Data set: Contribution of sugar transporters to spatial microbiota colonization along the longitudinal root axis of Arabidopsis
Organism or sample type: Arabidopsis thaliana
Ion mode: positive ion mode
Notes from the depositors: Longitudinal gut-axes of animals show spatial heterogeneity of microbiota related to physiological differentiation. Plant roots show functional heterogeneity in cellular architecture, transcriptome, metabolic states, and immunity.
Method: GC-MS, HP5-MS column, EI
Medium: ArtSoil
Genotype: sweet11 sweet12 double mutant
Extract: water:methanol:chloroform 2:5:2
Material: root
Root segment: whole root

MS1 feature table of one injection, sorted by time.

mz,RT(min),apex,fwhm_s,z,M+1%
85.0,14.76,4.7e3,2,-,-
286.1,14.76,4.4e3,2,-,-
480.3,14.76,3.9e3,2,1,47
152.0,14.76,3.8e3,2,-,-
107.0,14.76,3.8e3,3,-,-
434.2,14.76,3.5e3,2,-,-
180.1,14.76,3.5e3,2,-,-
110.0,14.76,2.8e3,2,-,-
288.1,14.76,2.7e3,2,-,-
348.1,14.76,2.6e3,2,-,-
381.1,14.76,2.3e3,2,1,38
347.1,14.76,2.3e3,3,-,-
405.1,14.76,2.3e3,2,-,-
284.1,14.76,2.2e3,2,-,-
421.2,14.76,2.1e3,2,-,-
408.2,14.76,2.0e3,2,-,-
409.2,14.76,2.0e3,2,1,43
224.0,14.76,2.0e3,2,-,-
523.3,14.76,3.2e3,2,-,-
394.1,14.76,2.1e3,2,-,-
435.2,14.76,2.1e3,2,1,40
318.1,14.80,1.9e3,2,-,-
174.1,14.80,6.8e3,2,-,-
156.1,14.80,4.1e3,2,-,-
317.2,14.80,3.8e3,2,-,-
146.0,14.80,1.9e3,2,-,-
428.2,14.81,2.7e3,2,-,-
403.1,14.81,2.0e3,2,-,-
188.1,14.81,6.7e3,2,-,-
518.3,14.81,4.3e3,2,1,45
429.1,14.81,1.6e3,2,-,-
273.1,14.81,3.0e3,2,-,-
155.0,14.82,1.9e3,3,-,-
154.1,14.82,6.6e3,2,-,-
303.1,14.82,5.4e3,2,1,31
172.0,14.82,3.3e3,3,-,-
254.1,14.82,2.6e3,2,-,-
406.1,14.82,2.2e3,2,1,38
185.0,14.82,1.8e3,2,-,-
258.0,14.82,1.6e3,2,-,-
110.0,14.83,3.6e3,2,-,-
241.0,14.83,1.7e3,2,-,-
292.0,14.83,1.5e3,2,-,-
361.1,14.84,1.7e3,2,-,-
299.2,14.88,9.9e3,2,-,-
132.0,14.88,4.5e3,4,-,-
294.1,14.90,2.5e3,2,-,-
249.1,14.90,2.1e3,2,-,-
293.1,14.90,6.2e3,2,-,-
324.1,14.90,3.4e3,2,-,-
223.0,14.90,2.1e3,2,-,-
106.0,14.90,2.0e3,3,-,-
156.0,14.90,1.6e3,2,-,-
316.0,14.90,1.5e3,2,-,-
221.1,14.91,1.0e4,2,-,-
232.1,14.91,4.7e3,2,-,-
116.1,14.91,4.5e3,2,-,-
145.0,14.91,4.1e3,3,-,-
279.1,14.91,3.9e3,2,-,-
302.1,14.91,3.7e3,2,-,-
222.0,14.91,3.1e3,2,-,-
270.1,14.91,2.9e3,2,-,-
113.0,14.91,2.7e3,2,-,-
114.0,14.91,2.7e3,2,-,-
96.0,14.91,2.3e3,3,-,-
210.0,14.91,2.2e3,2,-,-
200.0,14.91,2.1e3,2,-,-
88.0,14.91,2.1e3,2,-,-
364.1,14.91,1.9e3,2,-,-
182.0,14.91,1.8e3,2,-,-
334.1,14.91,1.8e3,2,-,-
228.1,14.91,1.8e3,2,-,-
179.0,14.91,1.6e3,2,-,-
144.0,14.91,1.6e3,2,-,-
276.1,14.91,1.6e3,2,-,-
348.1,14.91,1.5e3,2,-,-
345.1,14.91,1.5e3,2,-,-
66.9,14.91,1.5e3,5,-,-
130.0,14.91,1.4e4,2,-,-
231.1,14.91,1.2e4,2,-,-
190.1,14.91,1.2e4,2,-,-
163.0,14.91,1.1e4,2,1,16
100.0,14.91,1.1e4,2,-,-
177.1,14.91,9.5e3,2,-,-
214.1,14.91,9.2e3,2,-,-
234.1,14.91,9.0e3,2,-,-
143.0,14.91,8.3e3,2,-,-
101.0,14.91,7.6e3,2,-,-
186.0,14.91,7.3e3,2,-,-
203.1,14.91,7.2e3,2,-,-
274.1,14.91,6.7e3,2,-,-
172.1,14.91,6.2e3,2,-,-
300.1,14.91,6.1e3,2,1,26
337.1,14.91,5.9e3,2,-,-
175.0,14.91,5.8e3,2,-,-
244.1,14.91,5.6e3,2,-,-
202.1,14.91,5.6e3,3,-,-
102.1,14.91,5.5e3,2,-,-
243.1,14.91,5.4e3,2,-,-
173.1,14.91,5.3e3,2,-,-
242.1,14.91,5.2e3,2,-,-
83.0,14.91,5.1e3,2,-,-
216.1,14.91,5.1e3,2,-,-
245.1,14.91,5.0e3,2,-,-
246.1,14.91,4.9e3,2,-,-
169.0,14.91,4.9e3,2,-,-
269.1,14.91,4.7e3,2,-,-
247.1,14.91,4.5e3,2,-,-
215.1,14.91,3.8e3,2,-,-
344.1,14.91,3.5e3,2,-,-
332.1,14.91,3.4e3,2,-,-
115.0,14.91,3.4e3,3,-,-
342.1,14.91,3.2e3,2,-,-
304.1,14.91,3.2e3,2,-,-
259.1,14.91,3.1e3,2,-,-
262.1,14.91,3.1e3,2,-,-
377.2,14.91,3.0e3,2,1,38
374.1,14.91,2.8e3,2,1,40
174.0,14.91,2.7e3,2,-,-
333.1,14.91,2.6e3,2,-,-
265.0,14.91,2.6e3,2,1,28
142.0,14.91,2.5e3,2,-,-
128.0,14.91,2.5e3,3,-,-
338.1,14.91,2.3e3,2,-,-
178.0,14.91,2.3e3,2,-,-
154.0,14.91,2.2e3,1,-,-
464.2,14.91,2.2e3,2,1,46
99.0,14.91,2.0e3,2,-,-
260.1,14.91,1.9e3,2,-,-
151.0,14.91,1.9e3,2,-,-
87.0,14.91,1.9e3,3,-,-
480.2,14.91,1.9e3,2,1,43
358.1,14.91,1.8e3,2,-,-
141.0,14.91,1.8e3,2,-,-
85.0,14.91,1.7e3,2,-,-
303.0,14.91,1.7e3,2,-,-
175.9,14.91,1.6e3,2,-,-
268.1,14.91,8.5e3,2,-,-
306.1,14.91,7.8e3,2,-,-
278.1,14.91,7.8e3,2,-,-
376.2,14.91,6.9e3,2,-,-
273.1,14.91,4.2e3,2,-,-
275.1,14.91,4.1e3,2,-,-
365.2,14.91,3.9e3,2,-,-
187.0,14.91,3.4e3,2,-,-
188.1,14.91,3.1e3,2,-,-
347.1,14.91,3.0e3,2,-,-
331.1,14.91,2.9e3,2,-,-
97.0,14.91,2.6e3,2,-,-
209.0,14.91,2.1e3,3,-,-
71.0,14.91,1.7e3,3,-,-
343.0,14.91,1.7e3,2,-,-
196.0,14.91,1.6e3,2,-,-
328.1,14.92,2.4e3,2,-,-
366.1,14.92,1.7e3,2,-,-
280.1,14.95,2.8e3,2,-,-
157.0,14.97,3.0e3,2,-,-
245.0,14.97,3.7e3,2,-,-
390.1,14.97,1.7e3,2,1,33
299.3,14.97,1.0e4,2,1,29
205.1,15.01,4.6e3,3,-,-
244.0,15.01,3.4e3,2,-,-
319.1,15.02,3.8e3,2,1,34
319.1,15.08,1.8e3,4,-,-
160.0,15.08,1.6e3,2,-,-
333.1,15.09,5.8e3,2,-,-
334.1,15.09,2.5e3,2,-,-
332.1,15.10,1.3e4,1,-,-
205.0,15.10,5.8e3,4,-,-
117.0,15.10,4.0e3,5,-,-
374.1,15.10,2.2e3,3,-,-
359.0,15.10,1.7e3,2,-,-
449.1,15.10,1.6e3,1,1,35
345.1,15.10,1.5e3,2,-,-
475.0,15.13,6.8e3,2,1,45
191.0,15.13,5.0e3,3,1,23
384.9,15.13,2.9e3,2,1,37
250.9,15.13,2.6e3,2,1,27
403.0,15.13,2.6e3,2,1,25
192.9,15.13,2.3e3,2,-,-
295.1,15.13,1.2e4,2,1,31
327.0,15.13,1.1e4,2,1,28
267.0,15.13,1.0e4,2,1,30
325.0,15.13,7.8e3,2,1,36
417.1,15.13,6.4e3,2,1,29
399.0,15.13,6.2e3,2,-,-
265.0,15.13,5.7e3,2,1,27
533.0,15.13,3.4e3,2,1,48
463.0,15.13,3.3e3,2,1,32
145.0,15.13,3.1e3,2,-,-
369.1,15.13,2.9e3,2,-,-
400.0,15.13,2.8e3,2,-,-
279.0,15.13,2.7e3,2,-,-
339.0,15.13,2.6e3,2,-,-
477.0,15.13,2.5e3,2,1,36
248.9,15.13,2.4e3,2,-,-
487.1,15.13,2.0e3,2,1,44
87.0,15.13,1.9e3,3,-,-
489.1,15.13,1.8e3,2,1,47
382.9,15.13,1.7e3,2,1,37
